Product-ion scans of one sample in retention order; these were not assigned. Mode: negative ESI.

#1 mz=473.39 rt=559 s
(457.35 213)
(473.38 999)

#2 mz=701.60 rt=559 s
(126.90 253)
(241.21 49)
(312.29 152)
(641.57 999)
(642.57 660)
(643.56 152)
(643.58 166)
(655.41 66)
(656.42 64)
(701.52 49)

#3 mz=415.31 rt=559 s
(255.23 999)

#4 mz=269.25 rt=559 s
(268.58 21)
(269.25 999)

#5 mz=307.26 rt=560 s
(220.09 177)
(307.19 151)
(307.26 999)

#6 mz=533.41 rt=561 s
(126.90 370)
(473.39 999)
(474.39 499)
(533.35 45)
(533.37 57)

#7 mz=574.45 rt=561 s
(126.90 450)
(314.89 100)
(574.45 999)

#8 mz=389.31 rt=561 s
(329.28 624)
(329.29 999)

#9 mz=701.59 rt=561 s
(126.90 136)
(312.29 112)
(641.57 999)
(642.58 559)
(643.58 109)
(655.42 50)

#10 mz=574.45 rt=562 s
(126.90 256)
(243.19 122)
(269.25 186)
(365.16 117)
(509.26 109)
(574.37 111)
(574.45 999)

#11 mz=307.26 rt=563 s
(220.09 321)
(307.26 999)

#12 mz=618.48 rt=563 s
(126.91 358)
(363.18 455)
(531.37 477)
(532.37 201)
(601.44 320)
(602.45 186)
(602.46 171)
(603.45 227)
(618.45 160)
(618.48 999)

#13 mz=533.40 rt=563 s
(126.91 279)
(199.17 55)
(213.19 188)
(473.39 999)
(474.31 46)
(474.38 368)
(475.39 105)
(533.38 57)

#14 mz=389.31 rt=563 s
(329.29 999)

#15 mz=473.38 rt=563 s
(144.99 148)
(473.28 155)
(473.38 999)

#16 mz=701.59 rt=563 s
(126.91 285)
(312.29 77)
(641.57 999)
(642.58 590)
(643.58 238)

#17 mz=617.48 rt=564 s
(126.91 999)
(284.27 162)
(363.18 693)
(364.19 259)
(531.37 361)
(532.37 501)
(533.37 247)
(601.45 574)
(602.45 327)
(617.49 183)

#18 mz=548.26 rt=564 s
(126.90 999)
(172.85 630)
(319.20 575)

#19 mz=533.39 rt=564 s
(126.91 310)
(213.19 200)
(219.09 42)
(473.38 999)
(474.39 477)
(475.38 68)
(533.35 82)
(533.39 125)

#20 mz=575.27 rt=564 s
(116.04 265)
(126.91 444)
(269.25 999)
(575.45 459)

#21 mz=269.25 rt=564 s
(251.23 13)
(269.25 999)

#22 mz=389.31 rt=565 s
(329.29 999)

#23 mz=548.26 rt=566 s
(121.71 450)
(126.90 999)
(216.84 450)
(267.27 380)

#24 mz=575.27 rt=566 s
(126.90 999)
(269.24 150)
(270.25 210)
(416.26 88)
(575.45 255)

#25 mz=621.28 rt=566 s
(126.91 999)
(603.44 57)

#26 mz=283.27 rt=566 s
(282.25 396)
(283.27 999)

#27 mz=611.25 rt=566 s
(126.91 999)
(137.06 66)
(269.25 63)
(281.25 725)
(282.25 113)
(347.29 54)
(533.36 220)
(534.34 108)
(593.30 61)

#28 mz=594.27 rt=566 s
(126.90 999)
(161.10 534)
(162.10 327)
(468.23 422)
(533.35 939)

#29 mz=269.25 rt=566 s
(264.39 15)
(269.25 999)

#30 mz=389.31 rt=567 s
(329.29 999)

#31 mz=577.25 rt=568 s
(126.91 999)
(172.91 57)
(205.16 43)
(228.21 49)
(269.25 63)
(349.20 40)
(575.45 69)
(577.42 64)

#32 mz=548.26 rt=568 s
(126.91 935)
(216.83 999)

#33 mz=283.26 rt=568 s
(221.06 225)
(283.26 999)

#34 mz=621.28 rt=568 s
(126.91 999)
(172.91 70)
(255.23 41)
(534.37 45)
(603.44 45)

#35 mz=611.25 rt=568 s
(126.90 722)
(255.23 93)
(281.25 999)
(282.25 107)
(283.26 93)
(305.20 71)
(363.18 70)
(533.35 218)
(534.35 96)
(594.32 82)

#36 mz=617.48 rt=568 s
(126.90 841)
(363.18 999)
(364.19 328)
(365.18 194)
(531.37 735)
(532.37 430)
(601.45 790)
(617.49 201)

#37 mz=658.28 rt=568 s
(126.90 999)

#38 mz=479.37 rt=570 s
(166.05 999)

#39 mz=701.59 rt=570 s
(126.91 279)
(312.29 128)
(641.57 999)
(642.58 662)
(643.56 71)
(643.58 156)

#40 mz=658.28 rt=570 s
(126.90 999)

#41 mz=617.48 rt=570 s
(126.91 999)
(363.18 987)
(364.19 196)
(531.37 584)
(532.37 196)
(533.38 161)
(601.45 607)
(602.45 333)
(617.48 192)

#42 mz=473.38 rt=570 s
(473.35 174)
(473.39 999)

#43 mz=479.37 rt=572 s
(126.91 999)

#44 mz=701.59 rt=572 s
(126.91 147)
(312.29 130)
(641.57 999)
(642.57 465)
(643.58 102)

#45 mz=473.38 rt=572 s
(219.09 230)
(473.29 256)
(473.39 999)

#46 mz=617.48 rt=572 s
(126.90 691)
(363.18 424)
(364.19 339)
(531.37 999)
(532.38 633)
(533.39 201)
(601.45 450)
(602.46 490)
(603.45 259)
(617.48 277)

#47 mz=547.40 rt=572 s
(172.84 336)
(213.19 999)
(214.19 241)
(227.20 180)
(241.22 218)
(333.21 260)
(468.23 189)
(547.40 810)

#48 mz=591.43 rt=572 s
(126.91 488)
(161.10 106)
(241.22 326)
(349.20 321)
(533.35 276)
(591.43 999)

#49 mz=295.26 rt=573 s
(295.27 999)

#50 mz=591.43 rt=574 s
(112.98 143)
(116.93 172)
(126.91 412)
(161.10 107)
(241.22 448)
(257.21 319)
(349.21 297)
(350.21 95)
(533.35 224)
(591.43 999)

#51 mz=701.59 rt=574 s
(126.90 130)
(312.29 92)
(641.57 999)
(642.57 346)
(643.58 89)

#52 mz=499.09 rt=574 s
(365.17 999)

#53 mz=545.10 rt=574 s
(126.90 999)
(213.18 255)
(467.23 104)
(501.42 107)

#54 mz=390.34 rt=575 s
(295.26 508)
(329.29 999)

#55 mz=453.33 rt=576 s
(126.90 429)
(389.25 294)
(407.27 999)
(408.27 162)
(409.25 120)

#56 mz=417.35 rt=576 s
(255.23 999)

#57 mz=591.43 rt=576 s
(126.90 347)
(161.10 108)
(241.22 170)
(242.22 103)
(257.21 215)
(331.20 82)
(349.21 183)
(589.47 125)
(591.43 999)

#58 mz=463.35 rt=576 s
(387.27 999)

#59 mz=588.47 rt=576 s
(126.91 400)
(255.23 404)
(256.24 353)
(533.36 209)
(588.47 999)

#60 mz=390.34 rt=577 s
(295.26 999)
(329.29 622)
(329.30 377)
(330.30 377)

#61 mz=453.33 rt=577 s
(126.90 654)
(389.26 718)
(407.27 999)
(408.27 170)

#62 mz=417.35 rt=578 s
(255.23 999)

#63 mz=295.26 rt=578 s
(295.27 999)

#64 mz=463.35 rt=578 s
(405.29 999)

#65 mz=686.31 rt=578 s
(126.91 210)
(312.29 220)
(641.57 999)
(642.58 447)

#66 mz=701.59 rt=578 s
(126.91 171)
(305.00 45)
(312.29 273)
(476.28 92)
(496.28 73)
(516.29 61)
(641.57 999)
(642.58 500)
(643.57 219)

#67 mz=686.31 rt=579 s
(126.90 278)
(134.90 76)
(312.29 160)
(641.57 999)
(642.56 144)
(642.58 151)

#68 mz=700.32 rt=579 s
(126.91 65)
(312.29 542)
(313.30 109)
(456.27 60)
(476.27 67)
(477.28 47)
(496.28 56)
(641.57 999)
(642.57 246)

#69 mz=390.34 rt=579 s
(269.16 358)
(295.26 999)
(329.29 733)

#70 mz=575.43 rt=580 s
(126.91 232)
(239.20 70)
(241.22 421)
(242.22 68)
(269.25 105)
(333.21 606)
(334.21 135)
(575.44 999)

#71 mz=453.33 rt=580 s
(365.18 324)
(389.26 414)
(390.26 153)
(407.27 999)
(408.27 209)

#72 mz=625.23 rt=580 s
(126.91 999)
(187.88 323)
(295.26 524)
(296.27 155)

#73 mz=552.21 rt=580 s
(126.90 354)
(134.89 619)
(533.35 999)
(534.36 504)

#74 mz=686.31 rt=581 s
(126.90 453)
(180.99 59)
(312.29 359)
(391.02 64)
(476.27 124)
(516.29 101)
(540.28 65)
(641.57 999)
(642.57 292)

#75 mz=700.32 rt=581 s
(126.91 70)
(312.29 740)
(313.29 179)
(456.27 44)
(476.28 65)
(477.28 88)
(496.28 111)
(516.29 101)
(641.57 999)
(642.58 375)

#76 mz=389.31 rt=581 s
(255.11 876)
(295.27 999)
(329.29 701)

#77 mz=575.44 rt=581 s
(126.91 333)
(241.22 330)
(321.18 102)
(333.21 678)
(334.21 209)
(366.17 117)
(512.27 97)
(575.43 999)

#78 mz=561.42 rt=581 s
(100.42 80)
(126.90 217)
(227.20 999)
(228.20 146)
(241.22 423)
(242.22 103)
(319.20 131)
(333.21 92)
(561.42 436)

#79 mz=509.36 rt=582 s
(126.91 999)
(363.18 626)

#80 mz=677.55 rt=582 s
(126.91 999)

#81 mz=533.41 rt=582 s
(126.91 164)
(473.39 999)
(474.39 363)
(475.39 69)
(533.35 47)

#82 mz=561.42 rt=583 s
(126.90 64)
(154.52 68)
(213.19 113)
(227.20 691)
(228.20 106)
(241.22 484)
(319.19 102)
(333.21 58)
(388.44 44)
(561.42 999)

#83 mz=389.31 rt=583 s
(329.29 999)

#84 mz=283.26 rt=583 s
(101.26 72)
(283.26 999)

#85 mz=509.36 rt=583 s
(126.90 999)

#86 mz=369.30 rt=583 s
(126.90 999)

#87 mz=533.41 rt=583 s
(126.91 168)
(473.38 999)
(474.39 446)
(475.39 83)
(533.36 62)

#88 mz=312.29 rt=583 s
(253.22 999)

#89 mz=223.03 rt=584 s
(223.03 999)

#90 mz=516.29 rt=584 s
(126.90 442)
(159.05 410)
(516.41 999)

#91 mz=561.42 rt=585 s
(126.90 57)
(227.20 999)
(228.20 128)
(241.22 355)
(319.19 150)
(333.21 217)
(561.42 808)

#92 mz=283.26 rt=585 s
(282.26 81)
(283.26 999)

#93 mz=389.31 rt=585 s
(329.28 999)
(330.28 505)

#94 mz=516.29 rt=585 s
(439.21 999)

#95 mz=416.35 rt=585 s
(369.29 999)

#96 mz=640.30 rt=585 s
(126.90 999)
(161.10 182)
(581.24 97)

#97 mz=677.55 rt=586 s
(126.90 999)
(677.45 445)

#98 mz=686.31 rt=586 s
(126.90 308)
(134.89 87)
(312.29 281)
(313.30 112)
(476.28 82)
(496.29 75)
(516.29 104)
(641.57 999)
(642.58 276)

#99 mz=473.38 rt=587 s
(473.28 237)
(473.38 999)

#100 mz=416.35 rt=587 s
(415.32 999)

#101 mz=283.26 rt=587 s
(194.95 75)
(282.97 72)
(283.26 999)

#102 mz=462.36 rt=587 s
(194.99 999)

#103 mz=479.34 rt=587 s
(124.04 999)

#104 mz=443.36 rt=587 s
(112.99 929)
(365.17 999)
(425.13 605)

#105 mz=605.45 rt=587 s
(126.90 999)
(241.22 173)
(605.44 826)

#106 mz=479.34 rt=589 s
(137.10 688)
(165.09 999)

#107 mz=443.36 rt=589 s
(112.99 999)
(365.17 445)
(425.12 423)

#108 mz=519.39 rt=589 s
(473.38 999)
(474.39 323)
(475.38 95)

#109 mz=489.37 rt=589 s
(126.91 999)
(333.32 355)
(389.35 383)
(425.13 532)

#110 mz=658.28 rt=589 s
(126.91 999)
(658.43 204)

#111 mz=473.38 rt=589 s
(123.06 121)
(128.89 121)
(177.05 144)
(380.18 104)
(387.28 121)
(473.28 110)
(473.38 999)

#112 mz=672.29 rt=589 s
(126.90 257)
(134.90 140)
(226.83 162)
(255.23 165)
(282.28 180)
(284.26 999)
(285.26 312)
(339.33 128)
(340.33 165)
(468.26 199)

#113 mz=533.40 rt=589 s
(126.91 57)
(457.35 44)
(473.38 999)
(474.39 489)
(475.38 98)
(533.35 58)

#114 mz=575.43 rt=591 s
(126.91 69)
(241.22 999)
(242.22 187)
(333.21 201)
(575.43 835)

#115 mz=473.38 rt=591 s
(473.28 761)
(473.38 999)

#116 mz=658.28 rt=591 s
(126.91 999)
(269.25 166)
(312.29 359)

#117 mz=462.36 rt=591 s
(461.37 999)

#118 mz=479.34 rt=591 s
(326.23 999)

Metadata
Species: Asparagopsis taxiformis
Acquired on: Bruker timsTOF
Run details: time: Summer; material: gametophyte thalli; sampling year: 2022; chromatography: Reversed phase; Phenomenex Kinetex C18 (50 x 2.1mm,1.7um); temp: 29
Title: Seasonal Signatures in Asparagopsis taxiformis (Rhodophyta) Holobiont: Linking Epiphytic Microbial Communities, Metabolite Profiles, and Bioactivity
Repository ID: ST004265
